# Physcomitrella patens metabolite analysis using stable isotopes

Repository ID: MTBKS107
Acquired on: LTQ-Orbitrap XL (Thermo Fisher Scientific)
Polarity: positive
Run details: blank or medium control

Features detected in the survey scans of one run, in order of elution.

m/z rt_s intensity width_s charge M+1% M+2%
330.227 2084 5.4e3 56 - - -
228.986 2084 4.5e3 162 - - -
366.248 2084 4.2e3 263 - - -
340.238 2084 3.4e3 33 - - -
102.128 2084 3.4e3 56 - - -
185.153 2084 3.2e3 69 - - -
223.096 2084 3.2e3 10 - - -
271.652 2087 7.7e3 20 - - -
285.169 2087 4.0e3 139 - - -
317.196 2087 3.9e3 10 - - -
250.201 2089 1.0e4 15 - - -
521.290 2089 3.4e3 109 - - -
322.222 2089 3.0e3 18 - - -
226.159 2089 2.9e3 25 - - -
406.280 2092 7.3e3 342 - - -
157.086 2092 3.6e3 207 - - -
229.143 2092 3.2e3 116 - - -
360.201 2092 3.1e3 93 - - -
564.338 2092 3.1e3 25 - - -
308.207 2092 2.9e3 20 - - -
302.196 2094 8.1e3 71 - - -
315.235 2094 3.4e3 177 - - -
139.988 2094 3.2e3 48 - - -
373.240 2097 1.8e4 480 - - -
110.522 2097 6.6e3 43 - - -
316.212 2097 5.2e3 279 - - -
388.309 2097 3.3e3 30 - - -
257.175 2097 3.1e3 48 - - -
362.253 2099 6.8e3 354 - - -
241.180 2099 5.6e3 597 - - -
419.302 2099 4.8e3 182 - - -
420.295 2099 3.1e3 71 - - -
690.506 2099 3.1e3 15 - - -
159.969 2099 3.0e3 67 - - -
139.112 2099 3.0e3 20 - - -
311.185 2099 2.9e3 10 - - -
150.091 2102 1.2e4 15 - - -
311.222 2102 1.2e4 587 - - -
376.269 2102 4.8e3 343 - - -
444.299 2102 3.8e3 70 - - -
183.988 2102 3.4e3 137 - - -
198.091 2102 3.4e3 15 - - -
284.266 2102 3.0e3 98 - - -
243.177 2105 1.1e4 225 - - -
197.627 2105 4.4e3 36 - - -
127.506 2105 3.7e3 23 - - -
107.070 2105 3.2e3 103 - - -
175.090 2105 3.0e3 35 - - -
272.148 2105 2.9e3 28 - - -
271.652 2107 7.4e3 25 - - -
490.312 2107 6.3e3 336 - - -
388.233 2107 4.3e3 367 - - -
466.301 2110 7.3e3 224 - - -
406.298 2110 6.3e3 211 - - -
199.169 2110 3.5e3 200 - - -
380.264 2110 3.4e3 121 - - -
403.232 2110 3.2e3 83 - - -
480.316 2110 3.0e3 38 - - -
346.259 2112 1.6e4 507 - - -
339.235 2112 1.4e4 517 - - -
344.279 2112 5.3e3 313 - - -
480.280 2112 3.9e3 152 - - -
186.952 2112 3.2e3 23 - - -
512.306 2112 3.1e3 68 - - -
524.306 2112 3.0e3 129 - - -
116.524 2112 3.0e3 51 - - -
404.282 2115 1.2e4 258 - - -
103.095 2115 1.0e4 254 - - -
112.087 2115 9.0e3 579 - - -
158.154 2115 3.2e3 25 - - -
374.272 2115 3.2e3 141 - - -
412.254 2115 3.0e3 38 - - -
269.211 2117 7.0e3 319 - - -
151.035 2117 3.2e3 86 - - -
422.238 2117 3.2e3 81 - - -
552.337 2117 3.0e3 85 - - -
237.185 2120 7.0e3 13 - - -
360.274 2122 9.2e3 511 - - -
358.222 2122 4.4e3 381 - - -
109.022 2122 4.1e3 100 - - -
395.222 2122 4.0e3 176 - - -
430.280 2122 3.1e3 72 - - -
181.988 2125 2.9e3 42 - - -
228.201 2127 6.8e3 12 - - -
228.190 2127 5.9e3 22 - - -
217.180 2130 2.2e4 15 - - -
250.177 2130 1.4e4 22 - - -
193.158 2130 4.9e3 19 - - -
145.122 2130 4.3e3 12 - - -
211.169 2132 1.0e4 22 - - -
358.295 2132 8.8e3 459 - - -
223.053 2135 6.7e3 12 - - -
223.074 2135 6.3e3 19 - - -
229.180 2135 5.3e3 22 - - -
315.264 2135 4.1e3 17 - - -
304.248 2135 3.9e3 161 - - -
223.057 2137 1.2e4 14 - - -
110.522 2137 4.9e3 52 - - -
276.217 2137 3.4e3 12 - - -
270.153 2137 3.2e3 57 - - -
